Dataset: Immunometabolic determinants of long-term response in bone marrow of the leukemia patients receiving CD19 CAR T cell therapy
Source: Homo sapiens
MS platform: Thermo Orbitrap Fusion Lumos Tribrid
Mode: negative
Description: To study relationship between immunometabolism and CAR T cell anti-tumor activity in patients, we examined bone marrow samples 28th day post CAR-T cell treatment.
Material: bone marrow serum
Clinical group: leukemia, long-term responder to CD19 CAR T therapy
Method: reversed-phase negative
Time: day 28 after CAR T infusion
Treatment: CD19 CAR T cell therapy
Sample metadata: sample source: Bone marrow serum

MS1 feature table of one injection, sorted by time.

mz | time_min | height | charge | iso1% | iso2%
199.0976 | 7.20 | 2.5e5 | - | - | -
315.0988 | 7.21 | 2.0e5 | - | - | -
224.0618 | 7.21 | 1.7e5 | - | - | -
655.1844 | 7.22 | 1.1e6 | 2 | 72 | -
647.7031 | 7.22 | 7.7e5 | 2 | 111 | -
662.1820 | 7.22 | 7.1e5 | 2 | 68 | -
137.3879 | 7.22 | 5.2e5 | - | - | -
190.9285 | 7.22 | 5.1e5 | - | - | -
343.1398 | 7.22 | 3.9e5 | - | - | -
162.9988 | 7.22 | 3.6e5 | - | - | -
1280.4431 | 7.22 | 3.3e5 | 1 | 51 | -
692.1869 | 7.22 | 3.2e5 | 2 | 104 | -
178.2956 | 7.22 | 2.8e5 | - | - | -
615.2471 | 7.22 | 2.5e5 | - | - | -
643.1960 | 7.22 | 2.3e5 | - | - | -
297.1345 | 7.22 | 2.1e5 | - | - | -
367.0034 | 7.22 | 1.9e5 | - | - | -
236.9292 | 7.22 | 1.9e5 | - | - | -
203.0136 | 7.22 | 1.7e5 | - | - | -
157.0507 | 7.22 | 1.5e5 | - | - | -
205.0293 | 7.22 | 1.5e5 | - | - | -
659.6928 | 7.23 | 6.1e5 | 2 | 81 | -
682.6961 | 7.23 | 5.3e5 | 2 | 78 | -
173.0819 | 7.23 | 4.6e5 | - | - | -
164.9273 | 7.23 | 2.5e5 | - | - | -
658.7025 | 7.23 | 2.2e5 | - | - | -
673.7126 | 7.23 | 2.2e5 | - | - | -
668.6990 | 7.23 | 2.1e5 | 2 | 70 | -
249.0190 | 7.23 | 1.8e5 | - | - | -
251.0148 | 7.23 | 1.7e5 | - | - | -
543.2813 | 7.24 | 6.5e5 | - | - | -
309.5926 | 7.24 | 1.6e5 | - | - | -
589.2329 | 7.24 | 1.8e5 | 1 | 24 | -
589.3034 | 7.28 | 4.4e5 | 1 | 34 | -
144.0455 | 7.28 | 2.3e5 | - | - | -
587.2880 | 7.29 | 4.4e5 | 1 | 41 | -
209.0795 | 7.29 | 3.2e5 | - | - | -
230.9970 | 7.30 | 1.6e5 | - | - | -
273.1244 | 7.31 | 6.9e5 | 1 | 13 | -
255.1139 | 7.31 | 4.7e5 | 1 | 14 | -
317.1144 | 7.31 | 4.4e5 | 1 | 18 | -
494.1936 | 7.32 | 4.2e5 | 1 | 28 | -
1209.5539 | 7.32 | 1.5e5 | - | - | -
541.2659 | 7.33 | 2.6e5 | - | - | -
1051.4016 | 7.33 | 2.0e5 | 1 | 58 | -
182.9887 | 7.35 | 9.6e5 | - | - | -
107.0502 | 7.37 | 4.4e5 | - | - | -
397.0035 | 7.37 | 1.5e5 | - | - | -
254.9945 | 7.38 | 2.6e5 | - | - | -
494.1935 | 7.38 | 4.7e5 | 1 | 32 | -
290.0883 | 7.38 | 2.3e5 | - | - | -
541.2657 | 7.39 | 6.2e5 | 1 | 30 | -
447.2063 | 7.39 | 2.0e5 | - | - | -
703.2095 | 7.40 | 1.5e5 | 2 | 67 | -
207.0121 | 7.41 | 1.8e5 | - | - | -
168.9894 | 7.42 | 4.0e5 | - | - | -
331.1301 | 7.42 | 3.6e5 | - | - | -
259.1187 | 7.42 | 1.8e5 | - | - | -
227.0926 | 7.43 | 3.4e5 | - | - | -
178.2962 | 7.45 | 1.6e5 | - | - | -
211.1339 | 7.46 | 1.6e5 | - | - | -
189.0952 | 7.47 | 1.5e5 | - | - | -
151.0765 | 7.49 | 3.6e5 | - | - | -
243.1238 | 7.49 | 1.9e5 | - | - | -
682.6961 | 7.50 | 4.7e5 | 2 | 66 | -
138.0197 | 7.50 | 4.5e5 | - | - | -
539.2499 | 7.51 | 9.5e5 | 1 | 29 | -
214.1448 | 7.51 | 4.3e5 | - | - | -
137.0244 | 7.55 | 6.8e5 | - | - | -
329.1906 | 7.55 | 2.9e5 | - | - | -
683.6980 | 7.55 | 1.5e5 | - | - | -
255.1139 | 7.56 | 3.3e5 | - | - | -
541.2656 | 7.56 | 3.1e5 | - | - | -
649.7258 | 7.56 | 1.7e5 | 2 | 68 | -
233.1215 | 7.58 | 1.6e5 | - | - | -
462.1774 | 7.59 | 1.2e6 | 1 | 26 | -
331.1301 | 7.60 | 4.4e5 | - | - | -
188.9980 | 7.61 | 3.0e5 | - | - | -
226.9949 | 7.62 | 7.3e5 | - | - | -
239.9031 | 7.62 | 5.5e5 | - | - | -
525.2707 | 7.62 | 5.2e5 | - | - | -
206.9885 | 7.62 | 4.5e5 | - | - | -
257.1394 | 7.62 | 3.5e5 | - | - | -
129.9364 | 7.62 | 1.7e5 | - | - | -
186.9824 | 7.62 | 1.5e5 | - | - | -
247.1371 | 7.64 | 1.9e5 | - | - | -
256.9551 | 7.64 | 1.7e5 | - | - | -
230.9559 | 7.64 | 1.7e5 | - | - | -
245.0489 | 7.65 | 1.6e5 | - | - | -
219.8455 | 7.66 | 3.0e5 | - | - | -
225.8974 | 7.66 | 2.7e5 | - | - | -
221.8425 | 7.66 | 1.7e5 | - | - | -
154.9742 | 7.66 | 1.5e5 | - | - | -
494.1934 | 7.67 | 5.8e5 | 1 | 26 | -
387.1847 | 7.67 | 5.4e5 | - | - | -
768.3814 | 7.67 | 3.3e5 | - | - | -
171.1027 | 7.67 | 2.1e5 | - | - | -
196.9844 | 7.67 | 2.1e5 | - | - | -
541.2656 | 7.69 | 4.9e5 | - | - | -
223.0953 | 7.69 | 2.5e5 | - | - | -
